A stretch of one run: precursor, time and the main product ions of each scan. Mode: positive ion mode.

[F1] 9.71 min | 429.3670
(137.0734 : 6),(149.0742 : 15),(163.0910 : 14),
(165.0708 : 100),(166.0742 : 12),(175.0928 : 5),
(177.0725 : 18),(187.0915 : 6),(191.0894 : 14),
(192.0920 : 4),(205.1047 : 20),(219.1214 : 12),
(427.2968 : 6),(429.3639 : 11)

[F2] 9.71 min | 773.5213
(184.0547 : 35),(185.0575 : 4),(223.0493 : 4),
(299.0479 : 3),(355.0605 : 13),(356.0600 : 4),
(359.0230 : 4),(371.0935 : 6),(497.3039 : 18),
(498.3076 : 3),(517.2740 : 9),(518.2773 : 3),
(771.5591 : 6),(773.5215 : 100)

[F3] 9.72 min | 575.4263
(105.0426 : 5),(161.1159 : 5),(165.0689 : 7),
(173.1099 : 5),(185.1162 : 6),(295.1789 : 11),
(317.1979 : 6),(321.1712 : 5),(323.1829 : 7),
(515.3687 : 5),(572.4431 : 8),(573.3935 : 62),
(573.4415 : 25),(575.4251 : 100)

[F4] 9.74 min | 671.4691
(147.9899 : 4),(349.2679 : 5),(355.1834 : 5),
(371.2470 : 5),(388.1989 : 7),(416.2511 : 12),
(417.2573 : 6),(543.4904 : 5),(609.4421 : 5),
(668.4556 : 4),(668.5189 : 9),(669.4660 : 63),
(669.9655 : 41),(671.4675 : 100)

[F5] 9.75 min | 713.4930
(177.0737 : 2),(333.1934 : 2),(355.1806 : 28),
(356.1817 : 6),(369.1952 : 14),(370.2005 : 3),
(429.2187 : 10),(430.2217 : 3),(653.4750 : 4),
(654.4825 : 3),(710.5377 : 2),(711.4612 : 2),
(711.5354 : 17),(713.4986 : 100)

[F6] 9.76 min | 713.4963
(131.0654 : 2),(147.0941 : 2),(165.0699 : 2),
(355.1797 : 24),(356.1859 : 4),(369.1949 : 14),
(370.2002 : 5),(387.2127 : 4),(429.2185 : 7),
(430.2266 : 2),(653.4733 : 9),(710.5091 : 3),
(711.5406 : 35),(713.4993 : 100)

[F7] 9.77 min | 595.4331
(237.0562 : 6),(323.1876 : 5),(325.2043 : 15),
(337.1683 : 31),(338.1729 : 9),(339.1832 : 20),
(340.1908 : 6),(341.1985 : 14),(343.2168 : 7),
(497.3889 : 5),(592.6759 : 7),(593.4169 : 75),
(593.4991 : 5),(595.4327 : 100)

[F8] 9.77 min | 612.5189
(84.9992 : 18),(177.1464 : 7),(195.1577 : 8),
(297.1949 : 24),(355.1776 : 7),(355.2143 : 6),
(357.1938 : 7),(359.2134 : 8),(609.4269 : 30),
(609.5016 : 6),(609.6700 : 7),(610.4255 : 18),
(610.5016 : 6),(612.5195 : 100)

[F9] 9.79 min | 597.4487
(323.1899 : 10),(325.2030 : 36),(326.2097 : 9),
(337.1686 : 10),(339.1837 : 25),(340.1845 : 8),
(341.1988 : 47),(343.2127 : 14),(497.3929 : 10),
(551.4072 : 9),(579.4357 : 10),(594.4246 : 36),
(595.4308 : 92),(597.4482 : 100)

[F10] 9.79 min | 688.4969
(166.0649 : 2),(349.2646 : 3),(368.2497 : 15),
(369.2612 : 5),(371.2463 : 4),(432.2488 : 100),
(433.2507 : 29),(434.2511 : 8),(669.4766 : 4),
(685.4473 : 5),(685.4961 : 7),(686.4522 : 5),
(688.4897 : 12)

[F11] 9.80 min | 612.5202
(84.9987 : 14),(177.1418 : 7),(195.1561 : 7),
(257.2348 : 5),(297.1953 : 19),(339.1805 : 5),
(355.1764 : 8),(355.2098 : 6),(357.1939 : 8),
(359.2094 : 5),(609.4322 : 17),(609.6714 : 8),
(610.4335 : 8),(612.5189 : 100)

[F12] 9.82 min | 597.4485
(313.2634 : 12),(325.2042 : 6),(338.1726 : 8),
(339.1826 : 15),(339.2827 : 8),(341.2001 : 34),
(342.2046 : 7),(343.2124 : 7),(551.4409 : 6),
(579.4403 : 10),(580.4384 : 7),(594.4219 : 55),
(595.4294 : 63),(597.4463 : 100)

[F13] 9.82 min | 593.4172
(95.0579 : 2),(107.0611 : 1),(159.0974 : 1),
(313.2623 : 3),(325.2023 : 1),(337.1682 : 18),
(338.1718 : 5),(339.1842 : 5),(339.2801 : 3),
(341.1974 : 4),(577.5189 : 2),(579.4370 : 1),
(591.4296 : 2),(593.4176 : 100)

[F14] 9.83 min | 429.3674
(137.0731 : 5),(149.0744 : 16),(151.0531 : 6),
(163.0909 : 15),(165.0706 : 100),(166.0736 : 14),
(167.0495 : 11),(175.0917 : 7),(177.0715 : 15),
(191.0880 : 18),(201.1111 : 5),(205.1037 : 16),
(219.1214 : 8),(429.3682 : 14)

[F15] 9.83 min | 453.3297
(187.0179 : 100),(188.0215 : 14),(205.0292 : 3),
(453.3291 : 14)

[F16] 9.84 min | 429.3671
(137.0727 : 4),(149.0739 : 11),(151.0536 : 5),
(163.0914 : 16),(165.0708 : 100),(166.0738 : 12),
(167.0508 : 10),(175.0912 : 6),(177.0714 : 16),
(191.0885 : 19),(201.1091 : 5),(205.1051 : 14),
(219.1219 : 7),(429.3662 : 14)

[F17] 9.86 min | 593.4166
(107.0593 : 6),(119.0610 : 6),(135.0904 : 6),
(147.0934 : 6),(161.1120 : 6),(337.1688 : 23),
(339.1842 : 28),(339.2866 : 7),(340.1850 : 5),
(341.1957 : 21),(580.4510 : 7),(590.4219 : 7),
(591.4131 : 15),(593.4164 : 100)

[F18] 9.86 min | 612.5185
(84.9983 : 21),(177.1449 : 7),(297.1932 : 27),
(338.1653 : 7),(355.1771 : 7),(355.2124 : 12),
(357.2012 : 8),(359.2200 : 9),(609.3364 : 6),
(609.4355 : 30),(609.4982 : 7),(609.6715 : 11),
(610.4349 : 28),(612.5168 : 100)

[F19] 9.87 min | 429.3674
(137.0741 : 5),(149.0743 : 9),(151.0541 : 4),
(163.0915 : 19),(165.0706 : 100),(166.0736 : 10),
(173.1113 : 5),(177.0711 : 12),(177.1082 : 4),
(191.0882 : 18),(205.1047 : 15),(219.1209 : 8),
(233.1387 : 5),(429.3669 : 10)

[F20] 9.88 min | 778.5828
(184.0544 : 7),(185.0575 : 1),(337.1692 : 2),
(340.2170 : 1),(355.0622 : 1),(356.0616 : 1),
(358.2287 : 2),(496.3172 : 1),(775.5348 : 1),
(775.6389 : 1),(776.5558 : 1),(778.5840 : 100)

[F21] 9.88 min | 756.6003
(259.2278 : 21),(260.2310 : 7),(276.2561 : 100),
(277.2585 : 22),(294.2677 : 13),(300.2792 : 20),
(366.3298 : 6),(396.3414 : 13),(558.5225 : 30),
(559.5220 : 13),(560.5369 : 8),(576.5333 : 16),
(577.5372 : 7),(738.5907 : 13)

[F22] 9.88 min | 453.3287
(84.9995 : 8),(109.0762 : 10),(111.0198 : 6),
(114.0694 : 9),(184.1119 : 7),(187.0177 : 100),
(188.0215 : 23),(191.0513 : 10),(223.0729 : 6),
(226.1943 : 9),(237.0961 : 7),(242.8292 : 7),
(253.1307 : 6),(453.3284 : 14)

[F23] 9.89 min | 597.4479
(310.2065 : 14),(323.1898 : 7),(325.2068 : 5),
(339.1848 : 16),(340.1869 : 7),(341.1990 : 14),
(342.2016 : 6),(343.2162 : 17),(539.4030 : 5),
(579.4402 : 7),(594.4163 : 7),(594.4530 : 8),
(595.4326 : 75),(597.4493 : 100)

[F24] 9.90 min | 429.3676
(95.0574 : 4),(137.0734 : 5),(149.0737 : 11),
(163.0914 : 15),(165.0706 : 100),(166.0734 : 8),
(173.1159 : 4),(175.0921 : 5),(177.0725 : 14),
(191.0879 : 14),(205.1052 : 18),(219.1219 : 7),
(427.2968 : 8),(429.3651 : 12)

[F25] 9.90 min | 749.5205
(184.0523 : 3),(313.2674 : 2),(325.2043 : 8),
(326.2105 : 2),(493.2703 : 6),(494.2796 : 3),
(497.3063 : 16),(498.3090 : 3),(581.4527 : 8),
(582.4539 : 3),(688.5167 : 2),(689.5106 : 2),
(747.5235 : 2),(749.5203 : 100)

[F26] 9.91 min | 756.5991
(259.2290 : 15),(276.2556 : 100),(277.2567 : 18),
(279.0753 : 15),(294.2676 : 10),(300.2797 : 14),
(366.3300 : 10),(396.3397 : 16),(535.4380 : 9),
(558.5215 : 22),(559.5272 : 13),(560.5394 : 11),
(576.5329 : 10),(738.5856 : 9)

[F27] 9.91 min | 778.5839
(184.0547 : 42),(185.0594 : 4),(201.1453 : 4),
(337.1687 : 15),(338.1725 : 5),(340.2207 : 3),
(355.0590 : 5),(355.1776 : 4),(358.2296 : 14),
(518.4862 : 4),(775.5781 : 11),(775.6487 : 3),
(776.5576 : 10),(778.5839 : 100)

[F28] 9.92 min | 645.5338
(262.2397 : 63),(264.2555 : 71),(280.2512 : 50),
(339.1841 : 70),(340.1844 : 18),(500.4795 : 88),
(501.4803 : 35),(502.4959 : 88),(503.4989 : 35),
(518.4919 : 77),(519.4949 : 32),(520.5053 : 100),
(521.5090 : 37),(643.4805 : 17)

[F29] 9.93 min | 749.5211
(184.0542 : 2),(313.2652 : 1),(314.2688 : 1),
(325.2037 : 3),(493.2736 : 7),(494.2764 : 2),
(497.3071 : 18),(498.3094 : 5),(581.4493 : 3),
(582.4539 : 1),(688.5179 : 1),(746.5596 : 1),
(747.5296 : 2),(749.5201 : 100)

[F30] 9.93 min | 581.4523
(95.0570 : 4),(145.0786 : 4),(159.0955 : 4),
(267.1999 : 4),(282.2661 : 5),(307.1904 : 4),
(323.1849 : 8),(325.2035 : 100),(326.2082 : 23),
(327.2175 : 8),(578.4232 : 4),(578.5862 : 3),
(579.4388 : 22),(581.4525 : 60)

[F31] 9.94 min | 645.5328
(262.2396 : 17),(264.2564 : 27),(280.2512 : 15),
(339.1836 : 100),(340.1879 : 19),(500.4808 : 29),
(501.4794 : 11),(502.4938 : 37),(503.4977 : 12),
(518.4891 : 28),(519.4932 : 11),(520.5057 : 33),
(521.5101 : 11),(643.4386 : 12)

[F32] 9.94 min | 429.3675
(149.0751 : 19),(163.0912 : 24),(165.0704 : 100),
(166.0728 : 12),(175.0912 : 6),(177.0717 : 19),
(179.0858 : 8),(191.0900 : 24),(201.1134 : 7),
(205.1052 : 22),(219.1232 : 14),(247.1520 : 6),
(427.2973 : 17),(429.3699 : 17)

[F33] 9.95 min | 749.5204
(91.0111 : 1),(185.0232 : 1),(239.2220 : 1),
(243.0692 : 1),(309.2319 : 1),(313.2644 : 2),
(314.2670 : 1),(475.3200 : 1),(493.2743 : 7),
(494.2784 : 2),(497.3050 : 17),(498.3096 : 5),
(499.3137 : 1),(749.5206 : 100)

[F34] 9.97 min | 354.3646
(85.0716 : 1),(184.8698 : 1),(214.1992 : 2),
(354.3647 : 100)

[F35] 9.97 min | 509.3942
(83.0570 : 3),(95.0573 : 3),(133.0767 : 3),
(151.0889 : 2),(236.2227 : 6),(237.2204 : 2),
(239.2153 : 2),(249.0904 : 2),(251.1819 : 2),
(343.2242 : 3),(356.3798 : 5),(507.2556 : 3),
(507.3210 : 5),(509.3941 : 100)

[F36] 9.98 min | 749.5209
(91.0104 : 1),(127.0150 : 1),(145.0280 : 1),
(239.2225 : 1),(313.2646 : 2),(493.2747 : 8),
(494.2768 : 2),(497.3053 : 18),(498.3094 : 5),
(499.3093 : 1),(581.4517 : 1),(746.5210 : 1),
(747.5067 : 1),(749.5206 : 100)

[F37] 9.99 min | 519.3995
(149.1093 : 3),(161.1094 : 3),(175.1271 : 3),
(179.0846 : 5),(181.0644 : 3),(237.1297 : 9),
(262.2432 : 3),(499.3448 : 3),(500.4831 : 3),
(501.4831 : 3),(516.3946 : 5),(517.3436 : 9),
(517.3900 : 9),(519.4005 : 100)

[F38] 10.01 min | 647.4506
(264.2553 : 15),(265.2589 : 3),(280.2535 : 5),
(423.1922 : 3),(501.4825 : 4),(502.4948 : 20),
(503.4967 : 6),(519.4962 : 3),(520.5068 : 16),
(521.5093 : 6),(535.3224 : 15),(536.3264 : 5),
(645.4791 : 3),(647.4496 : 100)

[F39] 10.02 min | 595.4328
(275.2442 : 2),(325.2039 : 3),(337.1641 : 4),
(339.1850 : 15),(340.1890 : 3),(341.1996 : 11),
(343.2162 : 4),(577.4230 : 4),(579.4357 : 4),
(592.4263 : 2),(592.6752 : 6),(593.4372 : 9),
(593.6823 : 4),(595.4324 : 100)

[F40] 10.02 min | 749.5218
(184.0568 : 6),(251.0766 : 11),(474.1812 : 6),
(475.1907 : 5),(493.2761 : 7),(497.3058 : 15),
(498.3050 : 7),(612.4980 : 70),(613.5008 : 32),
(614.5035 : 5),(688.4875 : 4),(746.5562 : 10),
(747.5043 : 45),(749.5226 : 100)

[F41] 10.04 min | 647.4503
(213.0580 : 2),(264.2562 : 8),(280.2496 : 4),
(501.4809 : 2),(502.4954 : 11),(503.4995 : 6),
(520.5043 : 11),(521.5110 : 4),(535.3232 : 17),
(536.3223 : 5),(537.3354 : 3),(644.4705 : 3),
(645.5015 : 4),(647.4496 : 100)

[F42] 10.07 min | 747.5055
(205.0688 : 5),(251.0772 : 29),(252.0810 : 6),
(269.0906 : 11),(325.2050 : 7),(575.3561 : 5),
(581.4502 : 6),(612.4972 : 8),(684.5195 : 4),
(687.4821 : 10),(688.4918 : 5),(744.5402 : 23),
(745.5481 : 13),(747.5049 : 100)

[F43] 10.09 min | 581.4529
(107.0591 : 19),(133.0777 : 5),(145.0784 : 7),
(147.0949 : 7),(159.0961 : 9),(173.1126 : 6),
(267.1971 : 10),(285.2095 : 6),(325.2035 : 100),
(326.2071 : 25),(327.2215 : 10),(578.4454 : 15),
(579.4437 : 13),(581.4531 : 74)

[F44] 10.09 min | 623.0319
(289.9325 : 6),(331.9430 : 11),(351.9511 : 5),
(393.9639 : 22),(413.9700 : 11),(415.9673 : 13),
(455.9842 : 16),(457.9784 : 7),(475.9901 : 17),
(477.9857 : 36),(540.0047 : 90),(541.0070 : 11),
(558.0154 : 31),(623.0322 : 100)

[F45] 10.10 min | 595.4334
(135.0941 : 2),(147.0909 : 2),(325.2024 : 2),
(337.1690 : 2),(339.1853 : 4),(341.1988 : 4),
(342.2033 : 2),(343.2242 : 2),(531.4376 : 2),
(592.4175 : 2),(592.6737 : 5),(593.4139 : 7),
(593.6769 : 2),(595.4348 : 100)

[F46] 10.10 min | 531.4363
(105.0443 : 1),(121.0833 : 1),(123.0574 : 1),
(173.1136 : 1),(253.1331 : 2),(390.2917 : 1),
(407.3072 : 3),(427.3120 : 1),(528.4099 : 10),
(529.3669 : 2),(529.4186 : 10),(531.4357 : 100)

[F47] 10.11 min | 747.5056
(233.0647 : 5),(251.0771 : 23),(269.0888 : 25),
(308.1382 : 5),(325.2038 : 9),(575.3524 : 6),
(581.4545 : 15),(582.4561 : 5),(684.5201 : 5),
(687.4817 : 16),(688.4870 : 8),(744.5412 : 35),
(745.5446 : 26),(747.5046 : 100)

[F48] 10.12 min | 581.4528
(105.0432 : 4),(107.0594 : 19),(133.0787 : 5),
(145.0786 : 5),(147.0947 : 5),(159.0963 : 7),
(173.1129 : 5),(267.1980 : 6),(325.2036 : 100),
(326.2067 : 22),(327.2129 : 4),(578.4461 : 31),
(579.4451 : 14),(581.4521 : 56)

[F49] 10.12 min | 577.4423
(107.0591 : 5),(133.0770 : 2),(147.0945 : 2),
(159.0953 : 3),(161.1114 : 2),(173.1124 : 1),
(295.1765 : 8),(296.1821 : 2),(325.2040 : 37),
(326.2079 : 2),(535.3949 : 2),(575.4072 : 3),
(575.4592 : 2),(577.4421 : 100)

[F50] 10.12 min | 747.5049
(233.0651 : 8),(251.0768 : 25),(269.0889 : 24),
(270.0920 : 4),(325.2022 : 4),(572.3904 : 4),
(575.3572 : 7),(581.4528 : 9),(684.5177 : 4),
(687.4802 : 16),(688.4836 : 6),(744.5427 : 35),
(745.5445 : 24),(747.5034 : 100)

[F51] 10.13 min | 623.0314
(331.9439 : 8),(351.9500 : 7),(393.9626 : 18),
(413.9694 : 12),(415.9682 : 12),(455.9839 : 16),
(457.9823 : 6),(475.9891 : 17),(477.9850 : 34),
(540.0037 : 78),(541.0058 : 12),(558.0165 : 24),
(621.4578 : 5),(623.0316 : 100)

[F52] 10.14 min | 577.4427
(107.0589 : 1),(237.1310 : 1),(253.1257 : 1),
(295.1764 : 12),(296.1799 : 2),(323.1882 : 1),
(325.2029 : 4),(535.3965 : 3),(536.3976 : 1),
(575.4015 : 2),(575.4597 : 1),(577.4429 : 100)

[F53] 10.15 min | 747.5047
(205.0685 : 8),(251.0774 : 44),(252.0825 : 8),
(269.0882 : 20),(308.1373 : 6),(575.3533 : 5),
(632.4130 : 6),(684.5176 : 10),(685.5165 : 5),
(687.4832 : 12),(688.4810 : 5),(744.5419 : 91),
(745.5435 : 55),(747.5045 : 100)

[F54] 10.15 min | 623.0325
(331.9431 : 10),(351.9510 : 6),(393.9620 : 15),
(413.9708 : 10),(415.9669 : 12),(455.9829 : 15),
(475.9887 : 16),(477.9828 : 22),(540.0036 : 87),
(541.0078 : 10),(558.0141 : 31),(620.4799 : 6),
(621.4489 : 8),(623.0320 : 100)

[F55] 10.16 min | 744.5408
(205.0682 : 4),(233.0652 : 6),(251.0776 : 39),
(269.0872 : 9),(308.1386 : 4),(572.3862 : 5),
(576.5000 : 4),(632.4124 : 7),(684.5192 : 11),
(685.5170 : 4),(687.4772 : 7),(741.5773 : 4),
(742.5258 : 20),(744.5396 : 100)

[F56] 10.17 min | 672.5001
(352.2523 : 18),(353.2578 : 4),(416.2530 : 100),
(417.2568 : 26),(418.2534 : 5),(672.4986 : 4)

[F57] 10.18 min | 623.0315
(85.0002 : 8),(289.9308 : 7),(331.9440 : 10),
(393.9641 : 17),(413.9715 : 11),(415.9670 : 13),
(455.9837 : 15),(475.9890 : 17),(477.9866 : 31),
(540.0037 : 95),(541.0059 : 9),(558.0146 : 22),
(621.4491 : 7),(623.0311 : 100)

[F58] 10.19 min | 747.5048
(205.0692 : 10),(233.0666 : 13),(251.0773 : 67),
(252.0818 : 9),(269.0894 : 10),(308.1380 : 6),
(572.3886 : 5),(684.5217 : 12),(685.5113 : 8),
(687.4818 : 10),(688.5067 : 6),(744.5406 : 100),
(745.5428 : 58),(747.5057 : 88)

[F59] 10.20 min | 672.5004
(352.2526 : 18),(353.2560 : 5),(416.2535 : 100),
(417.2570 : 26),(418.2558 : 7),(672.4995 : 5)

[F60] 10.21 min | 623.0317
(289.9314 : 5),(331.9443 : 8),(351.9523 : 6),
(393.9641 : 16),(413.9696 : 11),(415.9650 : 10),
(455.9850 : 15),(475.9904 : 18),(477.9872 : 27),
(540.0041 : 75),(558.0152 : 24),(558.4880 : 10),
(621.4462 : 6),(623.0323 : 100)

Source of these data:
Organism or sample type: Sarcophyton glaucum
Instrument: maXis
Material: soft coral, dried
Setting: marine, 5-30 m depth
Extract: dichloromethane-methanol (1:1)
Method: C18 reverse phase, ESI positive, maXis
Study: Indonesian Marine Soft Coral in Sabang Island 2020
Repository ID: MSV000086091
